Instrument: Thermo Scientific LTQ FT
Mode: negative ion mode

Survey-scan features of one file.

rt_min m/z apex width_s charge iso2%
26.24 539.175 3.1e4 18 - -
26.24 656.796 2.4e4 9 - -
26.24 221.067 9.0e3 20 - -
26.24 740.181 6.5e3 15 - -
26.26 766.781 4.2e4 13 2 -
26.26 1268.588 3.5e4 10 1 -
26.26 674.785 2.5e4 11 2 -
26.26 1383.090 1.5e4 9 - -
26.26 1305.555 1.4e4 12 - -
26.26 1380.081 9.5e3 7 2 -
26.29 447.094 4.3e4 13 - -
26.29 719.241 2.8e4 11 1 -
26.29 1304.564 1.8e4 16 1 -
26.29 691.157 1.7e4 15 - -
26.29 693.154 1.5e4 13 - -
26.29 943.383 1.3e4 10 - -
26.29 465.104 1.2e4 12 - -
26.33 493.099 2.0e4 10 - -
26.33 864.278 1.2e4 29 - -
26.33 595.166 9.4e3 14 - -
26.36 875.330 3.4e4 1059 - -
26.36 839.227 2.8e4 13 1 -
26.36 745.776 1.5e4 9 2 -
26.36 747.277 8.6e3 9 - -
26.38 692.787 2.9e4 9 2 -
26.38 841.852 2.5e4 10 2 -
26.38 1340.574 8.4e3 9 - -
26.38 835.810 5.2e3 9 2 -
26.41 391.161 1.9e4 14 1 -
26.41 702.820 1.5e4 10 2 -
26.41 761.340 1.4e4 12 - -
26.41 1406.649 1.2e4 10 1 -
26.41 729.330 1.1e4 17 - -
26.41 755.284 7.6e3 12 2 -
26.41 715.334 6.9e3 9 - -
26.41 743.812 6.5e3 9 - -
26.41 913.322 6.3e3 10 - -
26.41 665.173 5.7e3 10 - -
26.41 726.325 5.1e3 6 - -
26.43 633.145 9.4e3 12 - -
26.43 873.232 5.8e3 7 - -
26.46 958.249 1.2e4 13 1 -
26.46 782.820 1.0e4 10 1 -
26.46 739.211 7.8e3 9 - -
26.46 1209.553 7.6e3 6 1 -
26.46 1086.443 6.4e3 9 - -
26.48 738.245 9.1e3 16 1 -
26.51 579.173 4.2e4 11 1 8
26.51 454.003 8.7e3 16 - -
26.51 972.265 5.9e3 7 - -
26.51 784.233 5.9e3 11 - -
26.54 612.052 3.9e4 13 1 64
26.54 482.051 9.9e3 13 - -
26.54 528.057 9.3e3 15 - -
26.54 763.174 8.9e3 16 - -
26.54 476.035 7.9e3 15 - -
26.54 522.040 7.7e3 16 - -
26.56 634.034 2.0e4 15 1 75
26.56 428.058 1.2e4 12 - -
26.56 450.040 8.7e3 13 - -
26.56 847.095 6.6e3 15 - -
26.56 618.152 5.8e3 16 - -
26.56 474.006 5.5e3 10 - -
26.56 1006.481 5.1e3 12 - -
26.59 791.214 2.0e4 13 1 -
26.62 832.337 1.9e4 7 2 -
26.62 1274.598 1.2e4 12 - -
26.62 653.780 1.1e4 10 - -
26.62 1226.585 9.4e3 10 1 -
26.62 1110.538 8.4e3 27 1 -
26.65 692.788 3.2e4 10 2 -
26.65 752.201 1.4e4 12 1 -
26.65 745.777 1.4e4 12 2 -
26.65 818.340 1.1e4 10 2 -
26.65 635.791 1.1e4 8 - -
26.65 687.322 8.8e3 12 - -
26.65 1340.584 7.2e3 8 - -
26.65 765.152 6.2e3 10 - -
26.65 841.343 6.0e3 10 - -
26.65 651.252 5.3e3 8 - -
26.67 698.168 2.0e4 16 - -
26.67 1282.091 7.8e3 7 2 -
26.67 842.356 6.8e3 14 - -
26.70 662.785 3.9e4 11 2 -
26.70 644.797 3.9e4 13 - -
26.70 687.797 3.4e4 11 2 -
26.70 1358.593 3.1e4 11 1 27
26.70 621.794 2.3e4 11 - -
26.70 689.813 1.8e4 11 2 -
26.70 1291.102 1.6e4 9 1 -
26.70 942.886 1.6e4 9 2 -
26.70 1280.571 1.2e4 11 1 62
26.70 735.787 1.2e4 11 2 -
26.70 819.354 8.8e3 11 2 -
26.70 732.779 8.2e3 11 2 -
26.70 685.760 7.7e3 9 2 -
26.70 789.278 7.2e3 9 2 -
26.70 788.447 6.2e3 9 3 -
26.70 911.211 5.7e3 11 - -
26.70 721.791 5.2e3 8 - -
26.70 709.781 5.2e3 14 - -
26.70 1464.557 4.8e3 5 1 -
26.70 565.194 4.7e3 12 - -
26.73 727.211 2.4e4 13 1 -
26.73 220.959 1.9e4 135 - -
26.73 815.140 1.5e4 10 1 53
26.73 841.206 1.3e4 13 - -
26.73 641.773 1.3e4 9 2 -
26.73 696.779 7.0e3 13 2 -
26.73 684.760 5.8e3 9 - -
26.73 947.183 5.6e3 11 - -
26.73 763.191 5.3e3 9 - -
26.73 631.145 5.3e3 10 - -
26.73 759.239 5.1e3 29 - -
26.73 1325.100 4.8e3 10 - -
26.76 709.162 1.7e4 11 1 -
26.76 663.156 1.2e4 10 1 -
26.80 1284.593 7.3e3 10 - -
26.80 1093.310 5.8e3 15 - -
26.83 553.288 1.3e4 19 - -
26.83 286.950 1.1e4 42 - -
26.83 416.090 8.1e3 42 - -
26.83 422.093 6.7e3 10 - -
26.87 665.232 1.3e4 17 1 -
26.87 645.240 1.1e4 15 1 -
26.87 662.181 7.3e3 12 2 -
26.87 751.217 6.8e3 12 - -
26.87 264.968 6.2e3 111 - -
26.87 1344.619 5.6e3 7 1 -
26.87 288.947 5.5e3 39 - -
26.87 732.163 5.3e3 13 - -
26.87 302.234 5.0e3 13 - -
26.93 749.157 4.7e3 14 - -
26.99 539.176 7.8e3 24 1 -
26.99 1240.603 7.4e3 17 - -
27.01 482.051 1.0e4 19 - -
27.01 613.180 7.4e3 13 - -
27.01 405.177 5.5e3 13 - -
27.04 427.198 1.6e4 22 1 -
27.04 653.175 1.1e4 19 - -
27.04 823.123 8.5e3 11 1 -
27.04 450.040 8.4e3 18 - -
27.04 595.132 8.3e3 11 - -
27.04 633.146 7.9e3 13 1 -
27.04 1074.261 7.3e3 13 - -
27.04 948.210 5.2e3 13 - -
27.04 875.142 5.2e3 11 - -
27.04 472.008 5.2e3 17 - -
27.04 474.006 5.0e3 18 - -
27.04 456.001 4.9e3 17 - -
27.04 492.007 4.7e3 13 - -
27.06 611.164 4.2e4 17 1 5
27.06 958.249 3.8e4 9 1 19
27.06 612.052 3.8e4 15 1 57
27.06 634.034 2.8e4 17 1 58
27.06 924.338 1.8e4 15 1 -
27.06 826.205 1.7e4 11 1 -
27.06 847.094 1.7e4 11 1 51
27.06 886.261 1.4e4 13 1 -
27.06 454.003 1.3e4 17 - -
27.06 763.175 1.1e4 19 - -
27.06 972.266 1.1e4 11 1 -
27.06 1090.257 1.0e4 9 1 -
27.06 476.035 1.0e4 18 - -
27.06 869.124 9.5e3 13 - -
27.06 1178.262 8.8e3 6 - -
27.06 1312.589 8.1e3 9 1 58
27.06 829.136 7.8e3 11 - -
27.06 618.152 7.5e3 15 - -
27.06 1004.257 6.9e3 9 - -
27.06 1006.483 6.4e3 17 1 -
27.06 691.159 5.9e3 19 - -
27.06 821.151 5.5e3 6 - -
27.09 579.173 4.3e4 15 1 8
27.09 528.057 1.2e4 19 - -
27.09 522.040 9.0e3 19 - -
27.09 679.151 7.1e3 19 - -
27.09 428.058 6.7e3 15 - -
27.11 462.193 6.5e3 19 - -
27.11 842.201 6.4e3 12 - -
27.11 855.285 5.2e3 13 - -
27.17 742.201 1.9e4 21 1 -
27.17 764.184 5.4e3 23 - -
27.17 738.247 4.9e3 9 - -
27.21 759.239 2.7e4 11 1 9
27.21 377.182 1.1e4 13 - -
27.21 702.296 5.8e3 27 - -
27.24 394.108 1.3e4 112 - -
27.24 626.286 6.2e3 10 - -
27.24 391.162 4.7e3 17 - -
27.27 517.098 5.2e3 12 - -
27.31 348.103 2.5e4 115 - -
27.31 359.136 1.0e4 12 - -
27.31 416.091 8.3e3 37 - -
27.34 413.144 9.1e3 13 - -
27.34 565.127 5.0e3 13 - -
27.37 695.280 1.1e4 14 1 -
27.37 422.093 9.3e3 13 - -
27.37 823.234 7.1e3 36 1 -
27.40 1163.316 7.0e3 11 1 -
